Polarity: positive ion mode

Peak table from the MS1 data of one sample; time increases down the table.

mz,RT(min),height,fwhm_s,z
327.256,16.07,1.3e1,5,-
595.605,16.08,4.1e1,4,-
555.576,16.08,2.8e1,8,-
223.994,16.08,2.7e1,3,-
539.539,16.08,2.7e1,6,-
662.658,16.08,5.3e1,15,-
621.616,16.08,3.8e1,10,-
586.541,16.08,3.3e1,15,-
617.570,16.08,3.1e1,3,-
684.645,16.08,2.7e1,6,-
615.565,16.08,2.4e1,9,-
526.428,16.08,1.9e1,5,-
443.353,16.08,1.7e1,5,-
273.171,16.08,1.6e1,4,-
624.645,16.09,4.8e1,6,-
614.565,16.09,3.6e1,10,-
658.627,16.09,3.1e1,5,-
600.557,16.09,3.0e1,7,-
561.518,16.09,2.8e1,11,-
598.638,16.09,2.7e1,10,-
541.563,16.09,1.9e1,4,-
700.690,16.09,1.8e1,5,-
653.680,16.09,1.7e1,6,-
601.424,16.09,1.4e1,4,-
550.533,16.10,5.1e1,3,-
602.573,16.10,5.0e1,27,-
589.558,16.10,2.9e1,3,-
927.240,16.10,2.4e1,6,-
716.711,16.10,2.2e1,5,-
547.496,16.10,2.0e1,4,-
245.886,16.10,1.9e1,11,-
486.514,16.10,1.1e1,6,-
676.667,16.11,3.8e1,3,-
605.587,16.11,3.6e1,11,-
597.619,16.11,2.8e1,5,-
498.502,16.11,2.7e1,20,-
399.314,16.11,2.4e1,8,-
715.198,16.11,1.7e1,10,-
763.532,16.11,1.3e1,6,-
115.968,16.11,1.3e1,3,-
380.340,16.11,1.2e1,6,-
638.664,16.12,4.9e1,7,-
565.556,16.12,4.8e1,21,-
243.888,16.12,3.8e1,12,-
690.691,16.12,3.5e1,9,-
645.620,16.12,3.1e1,12,-
537.521,16.12,3.1e1,7,-
691.685,16.12,2.1e1,4,-
217.105,16.12,1.6e1,3,-
575.413,16.12,1.3e1,5,-
114.019,16.12,9.1e0,4,-
616.591,16.13,4.9e1,8,-
647.633,16.13,3.8e1,6,-
704.697,16.13,3.2e1,7,-
496.485,16.13,3.2e1,5,-
656.608,16.13,2.9e1,3,-
101.511,16.13,1.6e1,5,-
102.094,16.13,1.3e1,5,-
101.009,16.13,9.8e0,3,-
646.627,16.13,5.2e1,7,-
588.560,16.13,4.2e1,8,-
530.491,16.13,2.1e1,3,-
715.209,16.13,1.7e1,5,-
712.668,16.13,1.6e1,6,-
742.710,16.13,1.5e1,4,-
170.105,16.13,1.4e1,4,-
493.456,16.13,1.4e1,13,-
124.088,16.13,1.3e1,3,-
629.572,16.14,3.8e1,15,-
542.450,16.14,1.8e1,4,-
511.509,16.14,1.5e1,8,-
484.384,16.14,1.3e1,3,-
563.540,16.15,3.1e1,15,-
692.722,16.15,2.9e1,4,-
413.271,16.15,2.4e1,5,-
570.601,16.15,2.1e1,6,-
570.490,16.15,2.1e1,4,-
713.661,16.15,1.8e1,6,-
708.517,16.15,1.5e1,10,-
528.560,16.15,1.5e1,10,-
149.025,16.15,1.2e1,5,-
632.613,16.16,4.8e1,6,-
676.679,16.16,3.9e1,5,-
688.685,16.16,3.3e1,4,-
575.551,16.16,3.2e1,5,-
569.601,16.16,2.1e1,5,-
223.997,16.16,2.0e1,5,-
469.370,16.16,1.1e1,4,-
630.594,16.17,4.7e1,6,-
182.970,16.17,3.4e1,9,-
629.595,16.17,2.6e1,4,-
547.510,16.17,2.5e1,6,-
407.339,16.17,2.2e1,9,-
103.959,16.17,2.1e1,7,-
443.336,16.17,1.9e1,8,-
711.659,16.17,1.8e1,5,-
758.761,16.17,1.2e1,4,-
652.667,16.18,4.3e1,5,-
601.550,16.18,2.9e1,5,-
640.584,16.18,2.6e1,3,-
